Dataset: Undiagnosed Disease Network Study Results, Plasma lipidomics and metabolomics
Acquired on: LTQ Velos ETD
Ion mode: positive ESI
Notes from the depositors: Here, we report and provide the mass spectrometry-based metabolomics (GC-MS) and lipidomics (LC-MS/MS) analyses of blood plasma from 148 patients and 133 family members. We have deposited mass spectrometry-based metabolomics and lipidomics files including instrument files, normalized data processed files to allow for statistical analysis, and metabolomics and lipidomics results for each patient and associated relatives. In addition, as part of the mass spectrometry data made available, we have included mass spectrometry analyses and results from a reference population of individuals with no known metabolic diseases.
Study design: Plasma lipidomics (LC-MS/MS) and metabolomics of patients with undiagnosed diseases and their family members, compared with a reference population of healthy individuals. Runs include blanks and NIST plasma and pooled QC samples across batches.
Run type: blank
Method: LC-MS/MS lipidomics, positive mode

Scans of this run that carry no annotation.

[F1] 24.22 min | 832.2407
147.0658 (9)
149.0451 (34)
207.0328 (5)
221.0847 (51)
225.0434 (18)
239.0954 (16)
266.9994 (11)
281.0516 (47)
285.0101 (22)
299.0621 (36)
326.9658 (5)
341.0182 (27)
344.9773 (10)
355.0705 (100)
359.0292 (21)
400.9855 (14)
415.0374 (26)
429.0896 (6)

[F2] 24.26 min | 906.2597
147.0659 (11)
149.0450 (53)
167.0565 (6)
207.0330 (10)
221.0846 (71)
225.0431 (39)
239.0955 (29)
266.9986 (14)
281.0515 (52)
285.0097 (35)
299.0621 (42)
326.9655 (8)
341.0180 (78)
355.0705 (100)
359.0289 (68)
400.9843 (21)
415.0373 (26)
429.0891 (30)

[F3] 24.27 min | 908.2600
149.0449 (79)
221.0845 (100)
222.0844 (23)
225.0432 (58)
239.0955 (31)
281.0517 (60)
285.0102 (36)
299.0618 (52)
341.0179 (80)
342.0188 (40)
343.0170 (38)
355.0704 (97)
356.0714 (42)
357.0680 (57)
359.0284 (62)
360.0288 (30)
361.0267 (32)
429.0889 (28)

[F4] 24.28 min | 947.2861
730.5654 (8)
758.8751 (9)
816.7797 (8)
858.9968 (9)
872.7432 (8)
885.4085 (9)
886.6748 (24)
887.5224 (33)
888.4099 (11)
889.1564 (18)
902.8619 (8)
910.7654 (16)
911.6977 (21)
912.5960 (7)
917.7191 (7)
928.8197 (100)
929.7090 (66)
930.5683 (41)

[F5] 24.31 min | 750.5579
349.3419 (6)
629.7394 (5)
636.3921 (4)
662.9293 (6)
663.5437 (18)
687.6636 (9)
690.1607 (15)
691.4962 (4)
692.5342 (13)
703.7101 (4)
709.4301 (23)
712.4352 (5)
713.8112 (5)
714.7307 (10)
715.6212 (30)
723.5317 (7)
732.4056 (100)
733.6662 (20)

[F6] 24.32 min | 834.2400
149.0449 (69)
221.0845 (69)
225.0429 (32)
239.0956 (26)
281.0513 (54)
282.0513 (20)
283.0479 (22)
285.0100 (30)
299.0617 (44)
301.0597 (18)
341.0176 (27)
343.0164 (18)
355.0704 (100)
356.0710 (52)
357.0678 (64)
359.0292 (19)
415.0378 (20)
417.0350 (22)

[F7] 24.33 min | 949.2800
111.8997 (51)
133.0856 (100)
155.9550 (45)
201.9820 (43)
230.9143 (50)
260.3184 (50)
294.0869 (41)
299.3220 (42)
416.7935 (49)
417.7852 (43)
434.7393 (57)
535.0317 (54)
640.5768 (41)
762.3741 (49)
855.7131 (42)
871.4536 (45)
930.5884 (94)

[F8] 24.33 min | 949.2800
761.7128 (6)
813.4722 (6)
871.5858 (7)
881.7908 (12)
887.9956 (8)
888.6894 (21)
889.6089 (15)
890.6295 (6)
891.8110 (6)
902.7723 (7)
911.2912 (7)
912.6683 (9)
913.4105 (18)
914.2747 (10)
922.5104 (8)
930.6516 (37)
931.6492 (100)
932.6028 (22)

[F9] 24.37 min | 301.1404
165.1590 (8)
166.9285 (10)
175.0927 (8)
187.1779 (9)
195.1411 (6)
201.1482 (29)
214.1432 (35)
227.2895 (15)
235.2227 (16)
245.1492 (100)
255.3117 (15)
258.8903 (5)
260.1187 (9)
265.2990 (34)
271.2054 (6)
273.8745 (6)
283.1911 (32)
284.2826 (15)

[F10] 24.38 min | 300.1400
93.0425 (4)
100.9696 (10)
138.0304 (6)
140.9662 (3)
168.1042 (9)
171.0092 (6)
181.0853 (2)
216.0155 (4)
222.2347 (6)
237.1730 (10)
240.1143 (21)
241.1209 (9)
247.2674 (7)
258.8896 (4)
266.1674 (7)
282.2156 (43)
283.1959 (100)
284.1372 (7)

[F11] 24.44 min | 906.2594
147.0659 (10)
149.0450 (46)
207.0322 (10)
221.0847 (68)
225.0432 (38)
239.0954 (21)
266.9994 (11)
281.0516 (49)
285.0102 (29)
299.0622 (40)
326.9666 (6)
341.0181 (76)
344.9774 (8)
355.0705 (100)
359.0289 (62)
400.9850 (18)
415.0371 (21)
429.0887 (34)

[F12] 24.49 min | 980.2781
147.0657 (16)
149.0449 (78)
207.0322 (17)
221.0844 (92)
225.0431 (57)
239.0952 (30)
266.9992 (13)
281.0513 (100)
285.0098 (32)
299.0619 (78)
326.9659 (11)
341.0178 (91)
344.9766 (18)
355.0702 (88)
359.0287 (76)
400.9850 (20)
415.0370 (46)
429.0885 (25)

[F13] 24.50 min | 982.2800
149.0450 (100)
221.0847 (96)
225.0434 (60)
239.0948 (28)
281.0514 (87)
282.0515 (31)
283.0490 (24)
285.0101 (29)
299.0620 (78)
341.0172 (66)
342.0183 (27)
343.0162 (35)
355.0705 (76)
356.0708 (31)
357.0685 (37)
359.0291 (60)
360.0292 (26)
415.0368 (27)

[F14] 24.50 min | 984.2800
149.0450 (100)
221.0845 (74)
223.0804 (30)
225.0427 (48)
281.0515 (72)
282.0519 (40)
283.0486 (41)
299.0626 (63)
300.0618 (33)
301.0591 (32)
341.0177 (49)
342.0193 (37)
343.0164 (54)
355.0707 (45)
356.0706 (35)
357.0679 (47)
359.0297 (44)
361.0262 (35)

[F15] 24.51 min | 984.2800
281.0649 (64)
282.0692 (40)
283.0613 (53)
341.0287 (26)
342.9873 (27)
355.0688 (29)
356.1016 (28)
357.0864 (35)
429.0615 (49)
430.0651 (48)
431.0641 (100)
432.0662 (35)
433.0523 (25)
503.1011 (26)
504.0936 (31)
505.0984 (70)
506.0942 (32)
507.0372 (32)

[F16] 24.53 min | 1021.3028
307.1322 (82)
715.2666 (100)
772.9650 (34)
829.6324 (41)
849.0610 (89)
853.3909 (94)
1002.7873 (19)
1003.8940 (92)

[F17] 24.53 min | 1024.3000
265.0518 (11)
566.5047 (7)
634.3495 (18)
680.2789 (28)
710.1553 (8)
750.7705 (50)
865.6729 (73)
888.6308 (12)
894.7191 (67)
897.4374 (54)
923.8536 (16)
950.9509 (27)
965.7225 (100)
966.8464 (68)
977.8453 (43)
995.3885 (22)
996.5685 (8)
1006.7167 (38)

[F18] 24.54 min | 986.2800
281.0219 (46)
281.9418 (42)
282.9389 (80)
283.9730 (30)
284.9793 (29)
342.9225 (37)
356.9825 (55)
358.9971 (23)
429.0314 (28)
430.0204 (36)
430.9912 (100)
431.9809 (75)
432.9557 (70)
433.9634 (28)
505.0029 (47)
506.0447 (53)
507.0816 (67)
508.0213 (31)

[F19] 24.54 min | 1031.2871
645.6707 (48)
674.5226 (27)
735.5956 (16)
798.5932 (17)
864.8459 (19)
868.0783 (22)
891.9653 (30)
896.2322 (14)
933.8213 (20)
953.4951 (19)
972.6479 (100)
983.7599 (77)
985.6451 (12)
987.8405 (13)
1000.0150 (20)
1005.1562 (54)
1014.1653 (27)
1015.3441 (100)

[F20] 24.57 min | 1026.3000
357.1873 (56)
490.5430 (23)
592.1711 (14)
600.4744 (44)
773.0508 (23)
806.8837 (39)
824.9364 (34)
941.4187 (46)
951.5735 (16)
966.1096 (31)
967.7184 (100)
978.6710 (33)
989.8641 (51)
996.4786 (63)
997.4550 (46)
1002.4991 (11)
1007.6815 (32)
1008.6788 (66)

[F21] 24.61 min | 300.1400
122.1102 (9)
146.0901 (10)
167.9023 (26)
179.0840 (25)
185.9197 (17)
199.1837 (6)
203.1471 (7)
212.2139 (7)
219.1087 (8)
240.0551 (27)
244.0725 (25)
244.8604 (13)
254.1282 (25)
256.2668 (5)
256.9659 (15)
282.3146 (51)
283.1519 (100)
284.0577 (5)

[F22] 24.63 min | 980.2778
147.0653 (19)
149.0449 (77)
167.0553 (13)
207.0324 (20)
221.0844 (100)
225.0430 (59)
239.0953 (35)
266.9979 (15)
281.0513 (98)
285.0098 (33)
299.0619 (84)
341.0176 (95)
344.9767 (16)
355.0700 (96)
359.0291 (80)
400.9852 (19)
415.0368 (53)
429.0894 (26)

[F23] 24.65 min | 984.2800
280.9265 (63)
282.0334 (52)
283.0464 (57)
342.0234 (30)
342.9615 (34)
355.0524 (35)
355.9876 (36)
357.0740 (39)
417.0028 (30)
428.9650 (59)
430.0670 (80)
431.0313 (100)
432.0409 (30)
433.0976 (45)
503.0289 (32)
504.1237 (35)
505.0266 (55)
506.1605 (66)

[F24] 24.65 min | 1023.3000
657.9933 (7)
909.2935 (19)
910.1849 (27)
960.2281 (36)
966.0304 (100)
979.0309 (9)
994.8214 (19)
1004.5992 (53)
1005.9098 (38)

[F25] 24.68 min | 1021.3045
522.4310 (76)
675.1342 (18)
719.2417 (43)
720.2704 (32)
823.5284 (39)
839.6124 (41)
851.9324 (14)
853.6013 (23)
862.2860 (19)
881.6467 (37)
883.5019 (24)
908.9700 (74)
961.4983 (100)
962.4341 (18)
991.5516 (49)
994.4069 (86)
1002.3995 (67)
1004.2959 (31)

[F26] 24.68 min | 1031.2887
441.0956 (8)
733.5301 (10)
775.4518 (8)
801.8587 (8)
863.1982 (8)
868.4377 (8)
901.0720 (8)
961.1924 (9)
972.6221 (9)
973.5765 (55)
974.5800 (20)
983.7944 (70)
984.7774 (26)
986.6650 (11)
999.8174 (100)
1000.9468 (19)
1014.7720 (18)
1015.7379 (69)

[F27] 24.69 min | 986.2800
149.0449 (100)
151.0418 (38)
221.0847 (56)
223.0816 (42)
225.0435 (55)
227.0388 (33)
239.0947 (29)
281.0504 (47)
282.0522 (42)
283.0503 (47)
284.0472 (31)
300.0612 (31)
301.0612 (45)
343.0166 (41)
357.0700 (48)
358.0680 (31)
360.0297 (31)
361.0241 (42)

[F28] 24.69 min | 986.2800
281.0071 (57)
282.0235 (55)
282.9919 (80)
284.0146 (36)
285.0386 (46)
342.9842 (37)
356.9811 (68)
358.1155 (37)
431.0338 (100)
432.0571 (56)
433.0947 (66)
505.1442 (77)
506.0673 (48)
507.1173 (77)
939.7900 (35)
940.7338 (36)
967.7688 (59)
968.8411 (43)

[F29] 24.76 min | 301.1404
95.1300 (10)
113.0697 (21)
137.0938 (25)
168.0082 (20)
171.0485 (40)
176.1008 (15)
229.1985 (22)
240.2061 (35)
241.2144 (21)
243.0632 (34)
255.2704 (100)
264.1999 (10)
265.9373 (14)
270.1992 (34)
273.2612 (48)
282.2293 (18)
283.1888 (98)
284.1737 (17)

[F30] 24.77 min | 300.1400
186.1946 (4)
202.0215 (3)
209.1752 (10)
213.0212 (21)
227.9166 (2)
235.2635 (10)
240.0616 (38)
240.9453 (11)
245.1804 (11)
253.1552 (4)
254.2750 (12)
258.1170 (7)
258.9070 (6)
260.1895 (15)
264.3320 (5)
282.1831 (100)
283.2802 (73)

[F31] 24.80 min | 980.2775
147.0658 (18)
149.0450 (75)
207.0324 (12)
221.0847 (80)
225.0432 (60)
239.0952 (32)
266.9992 (14)
281.0515 (100)
285.0101 (32)
299.0619 (77)
326.9650 (11)
341.0180 (88)
344.9767 (16)
355.0702 (92)
359.0290 (74)
400.9861 (17)
415.0377 (51)
429.0900 (20)

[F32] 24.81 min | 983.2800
149.0449 (100)
221.0845 (83)
222.0847 (34)
225.0422 (62)
239.0949 (30)
281.0514 (72)
283.0503 (33)
285.0089 (31)
299.0621 (69)
300.0643 (34)
341.0170 (48)
342.0200 (42)
355.0710 (52)
356.0701 (43)
357.0659 (30)
359.0294 (51)
360.0280 (35)
361.0280 (27)

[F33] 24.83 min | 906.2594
149.0450 (58)
221.0846 (98)
222.0850 (23)
225.0432 (51)
239.0953 (28)
281.0514 (53)
282.0523 (19)
285.0103 (36)
299.0618 (40)
341.0176 (75)
342.0185 (37)
355.0702 (100)
356.0708 (64)
359.0291 (68)
360.0292 (42)
415.0388 (21)
429.0894 (31)
430.0903 (27)

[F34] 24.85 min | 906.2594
147.0658 (10)
149.0450 (42)
207.0327 (10)
221.0847 (73)
225.0433 (38)
239.0955 (22)
266.9994 (14)
281.0516 (51)
285.0101 (28)
299.0622 (38)
341.0181 (75)
344.9771 (7)
355.0704 (100)
359.0291 (62)
400.9851 (21)
415.0373 (22)
418.9963 (5)
429.0890 (33)

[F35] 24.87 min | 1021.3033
138.0862 (100)
140.0837 (81)
144.9522 (79)
235.8612 (76)
298.7957 (83)
340.7245 (84)
340.7472 (93)
348.6636 (97)
815.0919 (99)
922.2763 (91)

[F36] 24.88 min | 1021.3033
663.5563 (12)
887.7052 (13)
932.9816 (13)
953.7273 (14)
961.0363 (32)
961.7043 (79)
962.6318 (19)
963.7252 (34)
975.8138 (18)
976.9343 (15)
978.1144 (15)
985.0123 (30)
985.6797 (19)
991.5781 (18)
994.2208 (17)
1002.9301 (95)
1003.8253 (100)
1013.7854 (15)

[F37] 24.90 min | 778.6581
731.5469 (6)
743.5329 (100)
760.5653 (7)
761.4986 (13)

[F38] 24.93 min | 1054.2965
147.0659 (17)
149.0451 (66)
207.0325 (17)
221.0847 (84)
225.0434 (55)
239.0954 (30)
266.9992 (18)
281.0516 (89)
285.0102 (42)
299.0622 (69)
326.9665 (13)
341.0182 (63)
344.9770 (17)
355.0706 (100)
359.0291 (53)
400.9849 (22)
415.0374 (37)
429.0887 (13)

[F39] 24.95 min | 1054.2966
147.0660 (23)
149.0450 (85)
221.0844 (100)
222.0854 (18)
225.0431 (67)
239.0949 (28)
281.0515 (84)
282.0522 (27)
285.0100 (43)
299.0617 (63)
301.0589 (18)
341.0173 (55)
343.0150 (21)
355.0703 (95)
356.0708 (38)
357.0688 (36)
359.0290 (43)
415.0368 (30)

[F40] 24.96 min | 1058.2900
149.0449 (100)
221.0844 (90)
222.0847 (32)
223.0804 (31)
225.0432 (53)
281.0511 (77)
282.0520 (31)
283.0489 (45)
285.0093 (35)
299.0624 (49)
301.0586 (29)
341.0183 (38)
343.0162 (34)
355.0702 (64)
356.0717 (45)
357.0671 (55)
359.0298 (32)
361.0264 (32)

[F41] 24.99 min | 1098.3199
399.2917 (74)
429.1858 (32)
512.1777 (29)
592.4247 (41)
651.6804 (24)
678.6555 (41)
793.8381 (21)
856.8282 (10)
1011.2210 (42)
1038.1494 (100)
1038.7927 (11)
1040.1632 (27)
1079.7041 (78)
1081.3481 (56)

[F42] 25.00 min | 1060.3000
268.9961 (19)
281.0589 (35)
282.0416 (25)
283.0401 (40)
285.0273 (19)
343.0225 (17)
355.0445 (40)
356.0716 (52)
357.0844 (100)
358.0900 (55)
359.0369 (35)
430.0956 (23)
431.0458 (36)
432.0119 (30)
433.0276 (32)
505.1501 (31)
506.1221 (28)
507.0723 (21)

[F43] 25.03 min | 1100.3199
341.0794 (42)
713.5472 (37)
757.5516 (33)
801.5572 (33)
897.9295 (22)
909.7261 (34)
925.8066 (47)
962.7266 (23)
975.6359 (58)
1032.7415 (19)
1039.0439 (30)
1043.9742 (18)
1054.3153 (52)
1068.7410 (41)
1075.0314 (70)
1076.7928 (72)
1082.2549 (100)
1083.6450 (64)

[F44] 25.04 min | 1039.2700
853.8585 (21)
906.3144 (21)
913.8525 (22)
925.7654 (18)
939.3124 (23)
950.9129 (22)
967.0566 (46)
976.4189 (23)
979.1071 (35)
979.9161 (57)
981.0994 (46)
985.6646 (39)
986.7570 (73)
995.6767 (20)
1003.1183 (22)
1004.6423 (28)
1020.8075 (100)
1021.8544 (80)

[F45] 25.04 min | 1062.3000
282.0132 (23)
282.9807 (54)
283.9400 (27)
284.9783 (26)
344.9226 (40)
355.0132 (25)
356.0484 (58)
356.9921 (100)
357.9874 (48)
359.0080 (69)
360.1372 (41)
361.0129 (25)
431.0657 (38)
431.9906 (28)
433.0996 (35)
506.1136 (33)
507.0901 (36)
508.0381 (26)

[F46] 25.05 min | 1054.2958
149.0451 (73)
221.0846 (99)
222.0851 (22)
225.0432 (55)
239.0956 (33)
281.0515 (83)
282.0523 (25)
285.0103 (29)
299.0620 (70)
300.0623 (23)
341.0180 (54)
342.0180 (20)
355.0703 (100)
356.0705 (41)
359.0285 (51)
360.0296 (19)
415.0360 (30)
416.0354 (23)

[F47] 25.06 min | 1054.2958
147.0660 (15)
149.0450 (55)
207.0329 (14)
221.0846 (75)
225.0432 (46)
239.0954 (23)
266.9992 (17)
281.0515 (73)
285.0098 (36)
299.0621 (61)
326.9663 (12)
341.0181 (50)
344.9771 (14)
355.0703 (100)
359.0290 (43)
400.9832 (16)
415.0374 (31)
429.0892 (11)

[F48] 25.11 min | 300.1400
72.0853 (8)
93.0559 (6)
110.0938 (6)
114.0261 (12)
133.0089 (8)
170.1405 (10)
175.8951 (5)
184.0318 (5)
200.0029 (3)
240.1764 (24)
241.1171 (4)
243.1015 (7)
256.1783 (8)
257.1969 (28)
258.8206 (46)
265.2601 (14)
272.2220 (13)
283.2241 (100)

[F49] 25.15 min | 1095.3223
657.6671 (29)
798.4608 (20)
837.8192 (37)
845.4127 (12)
995.8306 (62)
1005.8555 (19)
1008.0527 (50)
1029.2639 (19)
1035.4360 (43)
1036.5233 (59)
1038.1067 (41)
1052.2267 (15)
1065.7422 (12)
1076.0399 (17)
1077.0576 (43)
1077.8291 (100)
1079.9224 (15)
1080.9076 (20)

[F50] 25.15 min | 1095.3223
326.8584 (17)
598.7175 (18)
782.6354 (8)
802.1283 (12)
805.9089 (9)
823.8124 (9)
1004.8252 (11)
1008.0450 (44)
1034.0571 (13)
1035.5115 (22)
1036.1516 (9)
1038.0229 (20)
1044.0217 (13)
1051.8768 (10)
1075.1053 (24)
1075.9353 (16)
1077.6096 (100)
1086.3159 (25)

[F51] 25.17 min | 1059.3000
149.0450 (100)
221.0847 (97)
222.0855 (47)
223.0812 (47)
225.0438 (72)
281.0519 (84)
282.0528 (50)
283.0492 (71)
285.0096 (41)
299.0616 (59)
300.0616 (46)
301.0592 (49)
343.0137 (42)
355.0700 (52)
356.0704 (58)
357.0670 (89)
358.0679 (51)
417.0354 (40)

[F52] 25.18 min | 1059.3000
281.0780 (53)
282.0051 (31)
283.0598 (36)
284.0172 (24)
343.0244 (25)
355.0404 (73)
356.0645 (85)
357.0521 (100)
358.0340 (62)
430.0772 (28)
431.1346 (52)
432.0883 (28)
433.1470 (36)
504.0702 (24)
505.0556 (33)
506.1696 (23)
1040.8588 (35)
1041.7545 (34)

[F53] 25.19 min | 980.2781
147.0660 (19)
149.0449 (76)
207.0320 (16)
221.0844 (89)
225.0430 (60)
239.0952 (27)
266.9994 (15)
281.0515 (100)
285.0101 (24)
299.0615 (76)
341.0177 (86)
344.9763 (17)
355.0704 (87)
359.0290 (66)
400.9839 (15)
415.0372 (53)
429.0888 (25)
475.0043 (10)

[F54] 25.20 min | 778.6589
143.1833 (5)
193.0166 (9)
209.0123 (23)
221.0483 (57)
225.0064 (15)
227.0232 (11)
237.0430 (100)
239.0587 (69)
243.0179 (14)
253.0379 (48)
255.0541 (24)
271.0486 (27)
346.9933 (5)
419.6599 (5)
491.3459 (8)
525.1872 (5)
525.2317 (5)
579.4865 (5)

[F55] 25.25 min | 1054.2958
149.0450 (81)
221.0847 (82)
222.0860 (21)
225.0433 (60)
239.0952 (32)
281.0516 (100)
282.0510 (21)
285.0105 (42)
299.0618 (68)
300.0623 (20)
341.0181 (60)
342.0184 (23)
355.0702 (94)
356.0713 (46)
359.0292 (47)
360.0308 (22)
400.9860 (23)
415.0378 (35)

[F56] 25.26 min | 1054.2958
147.0656 (12)
149.0448 (64)
207.0323 (13)
221.0844 (83)
225.0429 (52)
239.0952 (26)
266.9995 (17)
281.0513 (82)
285.0096 (34)
299.0615 (65)
326.9657 (10)
341.0174 (54)
344.9769 (19)
355.0700 (100)
359.0281 (49)
400.9832 (17)
415.0365 (40)
429.0884 (15)

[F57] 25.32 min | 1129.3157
149.0450 (79)
221.0846 (100)
225.0432 (66)
239.0952 (30)
266.9994 (19)
281.0514 (70)
282.0518 (25)
285.0100 (41)
299.0620 (56)
341.0178 (59)
342.0186 (25)
343.0161 (20)
355.0704 (74)
356.0706 (32)
357.0680 (23)
359.0292 (53)
360.0292 (19)
400.9846 (19)

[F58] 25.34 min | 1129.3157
149.0450 (81)
221.0846 (100)
225.0432 (72)
239.0952 (33)
266.9993 (23)
281.0515 (83)
282.0521 (26)
285.0100 (45)
299.0621 (61)
300.0624 (21)
341.0181 (74)
342.0183 (35)
355.0705 (96)
356.0710 (41)
359.0291 (64)
360.0297 (24)
400.9854 (22)
415.0375 (28)

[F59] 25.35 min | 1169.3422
798.4446 (19)
869.9847 (26)
918.7300 (11)
953.1155 (17)
973.8839 (16)
995.9374 (40)
1008.5674 (11)
1016.8019 (33)
1036.4688 (11)
1094.0848 (36)
1110.1453 (58)
1116.8331 (11)
1126.0469 (28)
1131.3091 (40)
1132.2573 (19)
1134.7209 (37)
1152.2749 (100)
1152.9391 (54)

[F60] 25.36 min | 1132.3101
149.0451 (85)
221.0847 (100)
223.0811 (35)
225.0433 (73)
239.0942 (29)
281.0514 (67)
282.0526 (35)
283.0493 (35)
285.0087 (33)
299.0620 (53)
341.0173 (46)
342.0182 (35)
343.0161 (31)
355.0697 (59)
356.0712 (43)
357.0677 (50)
359.0299 (45)
361.0260 (38)
